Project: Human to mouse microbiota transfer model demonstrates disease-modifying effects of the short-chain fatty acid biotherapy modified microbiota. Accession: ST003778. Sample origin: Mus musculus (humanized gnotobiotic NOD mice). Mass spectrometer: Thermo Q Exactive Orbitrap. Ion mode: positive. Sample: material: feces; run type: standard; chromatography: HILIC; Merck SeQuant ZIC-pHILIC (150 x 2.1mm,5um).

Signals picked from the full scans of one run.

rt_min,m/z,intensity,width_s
28.31,105.0981,1.8e5,8
28.33,119.0687,3.7e5,62
28.33,208.1703,3.6e5,6
28.33,294.2071,3.5e5,17
28.33,107.0767,2.7e5,53
28.33,304.2492,2.7e5,22
28.33,253.1921,2.4e5,9
28.33,469.3398,2.4e5,14
28.35,227.1526,5.5e5,18
28.35,374.2372,3.9e5,21
28.35,224.1861,3.6e5,14
28.35,214.1808,2.7e5,12
28.35,247.1794,2.2e5,28
28.36,122.1089,5.1e5,20
28.36,106.0768,3.5e5,11
28.36,155.1069,3.3e5,10
28.36,193.1341,3.3e5,13
28.36,164.0792,3.3e5,13
28.38,122.0605,4.2e5,31
28.38,353.2069,3.2e5,17
28.38,213.0881,2.7e5,29
28.38,88.0758,2.2e5,44
28.38,128.0709,2.2e5,18
28.38,127.0868,2.1e5,14
28.39,343.3073,5.4e5,11
28.39,276.1840,1.5e5,14
28.41,240.1319,3.4e5,19
28.41,123.1045,2.9e5,12
28.41,122.1338,2.3e5,7
28.41,105.0410,1.7e5,29
28.42,238.1806,2.1e5,16
28.44,287.0556,4.4e5,17
28.44,147.0921,3.2e5,5
28.44,416.2991,2.7e5,15
28.44,498.3424,2.4e5,21
28.44,272.2592,2.0e5,21
28.44,159.1130,2.0e5,8
28.45,453.4295,3.1e5,13
28.45,202.2172,2.1e5,18
28.47,340.1925,6.5e5,9
28.47,123.0934,4.1e5,45
28.48,122.0785,6.2e5,6
28.48,105.0811,4.5e5,14
28.50,340.3377,5.7e5,8
28.50,236.0742,2.2e5,9
28.50,253.1798,2.1e5,14
28.50,158.0968,2.0e5,10
28.52,208.1703,2.2e5,15
28.52,158.1179,1.8e5,16
28.53,182.0098,5.4e5,21
28.53,464.3339,2.4e5,6
28.53,105.0979,1.6e5,27
28.53,90.0915,1.3e5,30
28.55,214.1004,2.1e5,7
28.55,575.4369,2.1e5,4
28.55,194.1545,1.6e5,11
28.55,199.1698,1.5e5,12
28.56,97.9915,3.5e5,18
28.56,165.0485,3.2e5,17
28.56,277.7307,2.8e5,7
28.56,210.1493,2.1e5,6
28.56,340.1035,1.8e5,7
28.58,105.0832,4.7e5,7
28.58,166.0506,1.5e5,16
28.59,88.1122,1.8e5,10
28.59,759.4368,1.4e5,8
28.61,319.0552,2.6e5,56
28.61,332.2586,2.2e5,9
28.61,120.0810,1.8e5,22
28.61,172.1167,1.6e5,13
28.62,340.1805,2.9e5,5
28.62,122.1336,2.4e5,28
28.62,111.0556,1.5e5,24
28.62,250.0515,1.2e5,67
28.64,124.1032,5.2e5,28
28.64,122.0717,3.1e5,5
28.64,138.0916,1.0e5,27
28.66,188.1288,1.4e5,11
28.67,105.0763,3.8e5,24
28.67,212.1287,1.2e5,11
28.67,91.0541,9.1e4,27
28.70,105.0774,3.7e5,37
28.70,152.0167,3.1e5,18
28.70,341.0370,1.3e5,58
28.70,165.0662,1.2e5,22
28.70,158.0969,1.1e5,28
28.72,104.0613,9.1e4,5
28.72,138.0552,9.1e4,25
28.74,119.0818,6.3e5,8
28.74,103.0867,5.9e5,4
28.74,122.0611,3.4e5,16
28.74,85.0762,2.5e5,4
28.74,128.0822,2.0e5,12
28.74,110.0715,2.0e5,16
28.74,126.0664,1.1e5,18
28.74,128.9491,9.9e4,11
28.74,100.0394,9.1e4,40
28.74,117.0662,9.0e4,38
28.75,105.0626,4.0e5,25
28.75,275.1758,1.0e5,21
